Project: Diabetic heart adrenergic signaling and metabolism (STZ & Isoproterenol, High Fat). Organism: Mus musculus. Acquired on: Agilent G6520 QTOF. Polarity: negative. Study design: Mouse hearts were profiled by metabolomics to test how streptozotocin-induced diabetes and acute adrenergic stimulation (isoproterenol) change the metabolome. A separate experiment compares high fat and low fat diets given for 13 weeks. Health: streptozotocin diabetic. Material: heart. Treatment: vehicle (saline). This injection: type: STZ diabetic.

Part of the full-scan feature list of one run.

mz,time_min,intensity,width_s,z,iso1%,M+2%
893.557,6.06,1.9e3,47,-,-,-
262.116,6.06,1.1e3,42,-,-,-
834.506,6.06,9.1e2,7,1,43,-
269.234,6.06,8.6e2,47,-,-,-
147.076,6.08,1.9e3,58,-,-,-
249.136,6.08,1.9e3,14,-,-,-
781.526,6.08,1.4e3,55,-,-,-
367.342,6.11,4.0e3,46,-,-,-
161.036,6.11,1.8e3,84,-,-,-
894.561,6.11,1.1e3,33,-,-,-
328.221,6.11,1.0e3,31,-,-,-
160.089,6.13,2.2e3,31,-,-,-
838.522,6.13,1.2e3,76,1,49,-
821.523,6.13,1.1e3,21,-,-,-
875.570,6.13,1.1e3,20,-,-,-
764.534,6.13,9.1e2,39,-,-,-
222.089,6.15,1.3e3,13,-,-,-
616.447,6.15,9.5e2,87,-,-,-
359.105,6.15,8.7e2,17,-,-,-
718.448,6.15,8.4e2,28,-,-,-
201.026,6.15,8.4e2,6,-,-,-
143.098,6.16,2.3e3,27,-,-,-
198.061,6.16,2.2e3,68,-,-,-
695.442,6.16,1.6e3,45,-,-,-
92.922,6.16,1.3e3,43,-,-,-
682.567,6.16,1.1e3,83,-,-,-
810.497,6.16,1.0e3,55,1,50,-
241.200,6.16,8.5e2,10,-,-,-
239.064,6.18,2.0e3,16,-,-,-
822.541,6.18,1.0e3,30,-,-,-
256.075,6.18,8.2e2,20,-,-,-
249.133,6.20,2.2e3,39,-,-,-
846.546,6.20,1.1e3,10,-,-,-
538.169,6.21,1.9e3,62,1,31,-
762.525,6.21,1.0e3,9,-,-,-
735.440,6.21,8.3e2,47,-,-,-
110.969,6.23,2.0e3,13,-,-,-
226.027,6.23,8.6e2,29,-,-,-
882.522,6.25,1.5e3,17,-,-,-
221.058,6.25,1.5e3,47,-,-,-
